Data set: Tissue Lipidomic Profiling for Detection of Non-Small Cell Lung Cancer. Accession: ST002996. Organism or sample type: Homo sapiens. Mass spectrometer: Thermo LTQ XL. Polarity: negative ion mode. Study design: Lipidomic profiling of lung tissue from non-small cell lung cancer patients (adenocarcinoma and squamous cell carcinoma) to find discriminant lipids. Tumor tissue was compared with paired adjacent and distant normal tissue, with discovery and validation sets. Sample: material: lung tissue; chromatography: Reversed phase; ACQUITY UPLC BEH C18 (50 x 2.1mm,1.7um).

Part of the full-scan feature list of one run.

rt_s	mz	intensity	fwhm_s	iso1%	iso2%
802	696.6154	3.1e5	14	46	-
802	722.5132	3.0e5	24	-	-
802	906.6356	2.7e5	19	59	24
802	743.5456	2.4e5	29	-	-
802	814.5604	2.3e5	28	48	-
802	701.5352	2.2e5	31	-	-
802	940.6887	1.8e5	7	-	-
802	802.5614	1.7e5	8	-	-
802	768.5526	1.7e5	31	-	-
802	823.6336	1.6e5	11	-	-
802	772.5506	1.4e5	32	-	-
802	813.5484	1.4e5	29	-	-
802	912.6678	1.2e5	11	-	-
802	835.5349	1.2e5	21	-	-
802	803.5791	1.2e5	14	-	-
802	154.9975	1.1e5	59	-	-
802	846.6630	1.0e5	10	-	-
802	714.5447	9.9e4	21	-	-
802	855.5953	8.5e4	24	-	-
802	700.5008	6.2e4	9	-	-
803	885.5505	4.8e5	25	55	-
803	756.5887	3.9e5	18	68	-
803	717.6249	3.4e5	11	24	-
803	773.5381	3.2e5	20	79	-
803	874.6670	3.1e5	32	-	-
803	861.6853	2.9e5	24	-	-
803	670.5994	2.7e5	8	45	-
803	1183.2986	2.4e5	11	103	-
803	770.5718	2.1e5	24	63	-
803	894.6644	2.1e5	10	32	-
803	753.5621	2.0e5	14	-	-
803	960.6553	1.7e5	34	-	-
803	822.6362	1.6e5	17	-	-
803	787.5330	1.5e5	38	-	-
803	367.2642	1.5e5	18	-	-
803	918.6245	1.4e5	10	70	-
803	738.5871	1.3e5	6	-	-
803	726.6264	1.2e5	15	-	-
803	249.9779	1.2e5	8	-	-
803	799.6619	1.1e5	39	-	-
803	724.5281	9.0e4	18	-	-
803	841.5777	8.6e4	17	-	-
803	297.0471	8.4e4	22	-	-
803	209.0661	6.2e4	16	-	-
805	743.6080	3.3e5	8	56	-
805	887.5610	1.8e5	25	-	-
805	890.6416	1.6e5	10	76	-
805	1173.7775	1.5e5	21	-	-
805	1180.7915	1.3e5	15	-	-
805	775.9522	9.0e4	9	-	-
805	271.2278	8.3e4	18	-	-
805	222.0414	6.2e4	15	-	-
806	1154.7774	2.6e5	11	68	-
806	1185.7365	2.6e5	18	-	-
806	792.6150	2.2e5	12	63	-
806	673.4820	1.1e5	54	-	-
806	423.3271	9.4e4	22	-	-
806	941.6905	7.5e4	14	-	-
807	871.6635	4.3e5	6	49	53
807	848.6162	4.2e5	11	38	-
807	746.5664	3.8e5	12	43	-
807	726.5456	3.0e5	46	58	-
807	784.6100	2.1e5	9	61	-
807	886.6553	1.8e5	17	64	-
807	647.4663	9.3e4	46	-	-
807	1120.6924	7.1e4	14	-	-
807	884.6281	6.9e4	14	-	-
807	129.0544	6.6e4	9	-	-
808	821.6321	3.1e5	21	-	-
808	742.5768	2.7e5	12	39	-
808	843.6594	2.2e5	20	-	-
808	946.6923	1.5e5	11	89	-
808	936.5800	1.4e5	12	66	-
808	174.0116	1.4e5	36	-	-
808	733.6113	1.2e5	18	-	-
808	699.4976	9.2e4	14	-	-
808	792.5859	9.1e4	9	-	-
808	808.6695	8.9e4	7	-	-
808	736.5285	8.7e4	14	-	-
809	843.5959	5.2e5	30	-	-
809	752.5577	3.9e5	46	-	-
809	1166.7800	3.0e5	10	92	-
809	767.5438	2.9e5	32	-	-
809	716.5245	2.3e5	29	-	-
809	811.5332	1.5e5	29	-	-
809	783.9679	1.4e5	5	80	-
809	954.6666	1.2e5	8	-	-
809	892.6072	1.1e5	14	-	-
809	862.5554	9.7e4	30	-	-
809	764.5814	9.3e4	18	-	-
809	782.6536	9.3e4	7	-	-
811	818.5900	5.2e5	14	46	-
811	231.9313	4.0e5	21	-	-
811	863.5663	3.5e5	32	62	-
811	803.6292	2.6e5	37	49	-
811	893.7007	2.1e5	10	67	-
811	910.5649	1.8e5	9	77	-
811	840.5736	1.3e5	19	-	-
811	279.0529	1.2e5	7	-	-
811	768.5923	9.7e4	12	-	-
811	821.5286	9.4e4	19	-	-
811	179.0552	8.9e4	48	-	-
811	702.5167	8.8e4	19	-	-
811	215.8371	7.9e4	10	-	-
811	762.5668	6.4e4	14	-	-
812	866.5904	3.8e5	14	50	-
812	920.6774	3.6e5	8	44	-
812	111.0074	2.7e5	34	-	-
812	838.5610	2.3e5	35	63	-
812	610.5417	2.2e5	31	54	-
812	1198.8043	2.0e5	9	90	-
812	854.5915	1.3e5	24	-	-
812	836.5432	1.1e5	32	-	-
812	723.4962	1.0e5	16	-	-
812	837.5491	1.0e5	35	-	-
812	325.1842	9.3e4	17	-	-
813	742.5410	5.1e5	36	-	-
813	894.6232	4.8e5	11	63	-
813	810.5295	2.7e5	29	-	-
813	187.9410	2.0e5	31	-	-
813	1186.7370	1.8e5	21	99	-
813	790.5968	1.3e5	29	61	-
813	901.6612	1.3e5	12	-	-
813	630.5609	9.7e4	8	-	-
813	717.5275	9.2e4	28	-	-
813	904.7225	8.9e4	8	-	-
813	658.5833	8.2e4	7	-	-
813	173.0811	6.8e4	16	-	-
813	188.0457	6.7e4	19	-	-
813	773.6504	6.6e4	9	-	-
815	727.6217	4.1e5	8	-	-
815	700.6033	3.8e5	8	-	-
815	786.5296	3.4e5	32	-	-
815	760.5133	2.4e5	16	-	-
815	761.6111	2.0e5	9	-	-
815	861.5510	1.8e5	28	-	-
815	1177.7986	1.0e5	6	-	-
815	684.5904	7.6e4	7	-	-
815	212.0459	7.5e4	11	-	-
815	769.5575	7.2e4	11	-	-
816	700.5294	5.3e5	43	-	-
816	831.6144	3.6e5	8	-	-
816	1004.7279	2.6e5	8	58	-
816	705.5766	1.0e5	9	-	-
817	913.6641	5.1e5	11	62	-
817	642.5610	3.5e5	6	49	35
817	701.6066	3.0e5	9	51	-
817	721.6106	1.5e5	6	-	-
817	674.5859	1.3e5	7	-	-
817	734.4969	9.9e4	10	-	-
817	1036.7508	7.8e4	12	-	-
817	101.0230	7.4e4	16	-	-
818	297.0472	2.4e5	9	-	-
818	752.6006	2.3e5	10	49	-
818	812.5449	2.1e5	43	-	-
818	244.0672	1.5e5	22	-	-
818	240.0585	1.3e5	7	-	-
819	149.0084	5.1e5	8	-	-
819	684.6157	4.9e5	11	57	17
819	820.6459	3.9e5	8	-	-
819	785.6535	3.3e5	11	60	-
819	776.6019	2.5e5	9	38	-
819	698.5862	2.0e5	8	50	-
819	725.6061	1.9e5	12	-	-
819	224.0274	1.5e5	8	-	-
819	694.5952	1.3e5	10	-	-
819	314.0783	1.3e5	8	-	-
819	836.6520	1.2e5	10	-	-
819	166.0398	1.1e5	15	-	-
819	850.6337	1.1e5	11	-	-
819	225.0248	1.1e5	7	-	-
820	948.7076	2.0e5	18	64	-
820	901.7028	1.6e5	15	-	-
820	609.5581	8.3e4	11	-	-
820	632.5993	6.6e4	9	-	-
822	708.6179	5.4e5	14	-	-
822	915.6729	1.0e5	11	-	-
822	248.0575	9.0e4	10	-	-
822	724.9117	7.2e4	10	-	-
823	325.0777	1.6e5	22	-	-
823	890.6954	1.6e5	12	-	-
823	233.1543	7.9e4	12	-	-
823	663.5698	7.5e4	10	-	-
823	160.0143	7.0e4	10	-	-
823	225.0609	6.3e4	10	-	-
823	279.0530	5.2e4	10	-	-
825	226.8008	1.6e5	10	-	-
825	1034.7367	1.6e5	5	61	-
825	938.6731	1.5e5	13	76	-
825	868.6898	1.4e5	7	-	-
825	134.8934	1.3e5	16	-	-
825	225.0124	1.2e5	12	-	-
825	1148.7242	1.1e5	7	-	-
825	699.4975	1.0e5	11	-	-
825	299.9192	8.8e4	11	-	-
825	121.0030	7.4e4	14	-	-
825	163.0140	7.1e4	10	-	-
825	662.6104	6.5e4	9	-	-
826	129.0180	4.1e5	35	-	-
826	1098.7087	1.6e5	7	70	-
826	786.6016	1.6e5	8	-	-
826	624.5949	1.6e5	8	-	-
826	790.9758	1.4e5	9	81	-
826	1134.7932	1.1e5	6	-	-
826	836.6168	1.1e5	5	-	-
826	316.7392	9.9e4	7	-	-
826	1170.7654	9.2e4	5	-	-
826	1072.6925	8.8e4	10	-	-
826	1124.7254	8.3e4	7	-	-
826	131.2021	8.2e4	6	-	-
826	131.1991	7.5e4	6	-	-
826	308.9842	7.5e4	17	-	-
826	215.8371	6.5e4	8	-	-
827	835.6444	2.5e5	27	-	-
827	469.0215	1.4e5	17	-	-
827	891.6947	1.2e5	9	-	-
827	745.6316	1.2e5	7	-	-
827	711.5602	9.1e4	6	-	-
827	266.0882	7.3e4	7	-	-
827	473.2829	5.8e4	10	-	-
828	728.6422	3.1e5	8	-	-
828	888.6708	2.6e5	15	60	-
828	796.6293	2.2e5	16	-	-
828	910.6610	2.0e5	11	71	-
828	290.0689	1.3e5	10	-	-
828	108.0189	8.7e4	9	-	-
829	862.6582	1.6e5	12	67	-
829	149.0346	1.0e5	11	-	-
830	117.0183	7.5e4	27	-	-
830	182.0460	6.6e4	8	-	-
832	736.6469	3.7e5	10	69	-
832	784.6176	3.6e5	15	-	-
832	903.7183	3.6e5	9	54	-
832	943.6550	1.6e5	11	-	-
832	730.6484	1.4e5	11	-	-
832	722.6301	1.3e5	20	-	-
832	972.7382	1.0e5	12	-	-
832	187.0249	6.3e4	24	-	-
833	235.0624	3.0e5	8	-	-
833	214.9245	2.6e5	10	-	-
833	942.7026	2.5e5	21	76	-
833	173.1563	2.3e5	11	-	-
833	215.1752	1.7e5	9	-	-
833	797.6315	1.1e5	14	-	-
833	776.6364	1.0e5	16	-	-
833	747.6269	1.0e5	10	-	-
834	705.6155	4.5e5	7	-	-
834	1055.7336	2.2e5	9	65	-
834	1082.7519	1.6e5	8	-	-
834	1041.7719	1.6e5	9	58	-
834	836.6825	1.5e5	10	-	-
834	234.0663	1.1e5	9	-	-
834	173.4071	1.1e5	10	-	-
834	103.0768	8.3e4	10	-	-
834	750.6219	8.0e4	9	-	-
836	786.6241	5.1e5	8	56	-
836	313.0787	4.6e5	9	-	-
836	149.0084	4.1e5	10	-	-
836	224.0274	1.6e5	10	-	-
836	735.6265	1.0e5	9	-	-
836	166.6524	1.0e5	9	-	-
837	766.6201	2.9e5	9	57	-
837	1184.8113	2.0e5	11	-	-
837	807.6034	1.9e5	6	-	-
837	989.6508	1.5e5	14	74	-
838	882.7058	1.5e5	9	-	-
838	341.1255	9.2e4	9	-	-
838	864.5703	8.6e4	36	-	-
839	850.6313	5.2e5	8	-	-
839	748.5105	3.6e5	14	34	-
839	898.6540	2.5e5	14	62	-
839	775.5284	1.7e5	19	-	-
839	123.9008	1.2e5	31	-	-
839	777.9635	1.2e5	12	-	-
839	753.5639	9.2e4	6	-	-
839	948.7081	8.0e4	8	-	-
841	950.7223	1.4e5	16	-	-
841	1185.7359	7.7e4	18	-	-
841	1000.7455	6.6e4	9	-	-
842	848.6575	2.8e5	6	-	-
842	847.6643	2.3e5	10	-	-
842	868.6070	1.4e5	11	-	-
842	981.7180	1.3e5	10	-	-
842	811.6878	9.5e4	9	-	-
842	810.5296	8.8e4	32	-	-
842	174.0116	8.0e4	15	-	-
842	785.6601	6.1e4	20	-	-
842	883.7003	5.3e4	16	-	-
843	1031.7345	1.8e5	26	-	-
843	664.6247	1.8e5	14	46	-
843	712.6256	1.4e5	5	-	-
843	648.9150	9.4e4	38	-	-
843	810.6806	8.5e4	7	-	-
844	938.5968	1.3e5	8	57	-
844	895.6255	1.0e5	15	-	-
844	130.0496	7.4e4	7	-	-
844	223.0620	7.0e4	140	-	-
844	280.0926	6.3e4	24	-	-
845	737.6112	3.5e5	7	-	-
845	685.6134	3.0e5	9	65	21
845	658.5931	1.5e5	8	-	-
845	930.6956	1.2e5	10	-	-
845	900.6612	6.1e4	10	-	-
845	265.0563	5.2e4	14	-	-
845	136.0392	5.1e4	15	-	-
846	900.7072	3.7e5	14	73	23
846	1007.7343	3.6e5	9	58	-
846	774.6243	3.5e5	14	72	-
846	723.6268	1.9e5	14	-	-
846	813.6866	8.4e4	7	-	-
846	163.0139	5.9e4	9	-	-
846	177.0397	5.4e4	7	-	-
848	729.6380	2.0e5	11	-	-
848	941.6959	1.7e5	10	-	-
848	166.0398	1.5e5	25	-	-
848	702.6187	1.4e5	11	62	69
848	1032.7447	7.7e4	14	-	-
848	147.0301	6.4e4	9	-	-
848	297.2436	5.4e4	10	-	-
849	313.0786	4.4e5	8	22	-
849	762.5278	4.1e5	10	41	-
849	780.6338	3.7e5	12	52	-
849	848.6785	3.4e5	8	-	-
849	634.6138	2.3e5	7	-	-
849	224.0272	1.7e5	10	-	-
849	240.0585	1.6e5	6	-	-
849	241.0563	1.0e5	6	-	-
849	739.6649	9.0e4	11	-	-
849	158.0812	4.7e4	12	-	-
851	924.7118	4.9e5	9	47	26
851	1057.7483	2.3e5	17	65	-
851	696.6108	1.9e5	18	-	-
851	225.0247	1.5e5	12	-	-
851	905.7324	7.4e4	14	-	-
851	821.6326	5.1e4	12	-	-
852	710.6322	5.3e5	7	-	-
852	1152.7568	1.3e5	11	58	-
852	730.6409	9.9e4	9	-	-
852	847.6893	9.2e4	7	-	-
852	995.6676	8.0e4	25	-	-
853	758.6096	4.2e5	8	42	-
853	778.6186	2.2e5	9	50	-
853	290.0689	1.9e5	39	-	-
853	727.6221	1.5e5	9	-	-
853	700.6020	1.5e5	8	61	-
853	1083.7649	1.4e5	12	74	-
853	132.8666	1.1e5	46	-	-
853	1126.7419	9.5e4	9	-	-
853	866.5913	6.0e4	10	-	-
853	966.7053	5.7e4	8	-	-
853	609.5586	5.7e4	19	-	-
853	136.8904	5.3e4	8	-	-
853	134.8639	5.1e4	10	-	-
854	279.0892	4.5e5	36	-	-
854	814.6321	1.8e5	8	-	-
854	158.0713	6.1e4	10	-	-
854	173.0347	5.5e4	11	-	-
854	1191.7812	5.3e4	16	-	-
855	836.6531	3.0e5	12	58	-
855	870.7050	2.8e5	9	-	-
855	886.6570	2.1e5	11	67	-
855	289.0726	8.0e4	14	-	-
856	652.6257	4.4e5	8	51	-
856	786.6346	2.6e5	15	-	-
856	746.6285	9.5e4	5	-	-
856	183.0303	8.5e4	66	-	-
856	187.0251	5.4e4	56	-	-
856	184.0619	5.1e4	9	-	-
858	916.7029	2.3e5	10	-	-
858	924.6726	7.6e4	10	-	-
858	208.0621	5.2e4	20	-	-
859	890.6879	1.8e5	10	61	24
859	751.6259	1.0e5	10	-	-
859	191.1070	8.8e4	123	-	-
859	952.7388	8.2e4	8	-	-
859	457.1070	6.1e4	7	-	-
859	260.9832	4.7e4	7	-	-
861	788.6408	4.4e5	13	46	-
861	683.6390	3.4e5	9	-	-
861	737.6424	2.1e5	12	-	-
861	143.0239	9.2e4	108	-	-
861	154.0400	8.1e4	66	-	-
861	248.0575	7.6e4	77	-	-
862	1033.7487	3.4e5	12	76	-
862	1059.7639	2.5e5	17	-	-
862	955.7110	2.0e5	8	54	66
862	917.7051	1.2e5	11	-	-
862	802.5592	1.1e5	12	-	-
862	225.0247	1.1e5	6	-	-
862	177.0296	1.0e5	13	-	-
862	978.7544	7.5e4	8	-	-
862	144.0442	6.2e4	9	-	-
862	827.7027	5.5e4	10	-	-
863	983.7326	5.0e5	8	56	24
863	313.0786	4.2e5	8	14	-
863	738.6651	3.8e5	13	62	-
863	838.6961	3.1e5	7	54	-
863	854.6663	3.1e5	10	-	-
863	733.6463	2.5e5	9	60	-
863	960.7446	2.1e5	8	69	-
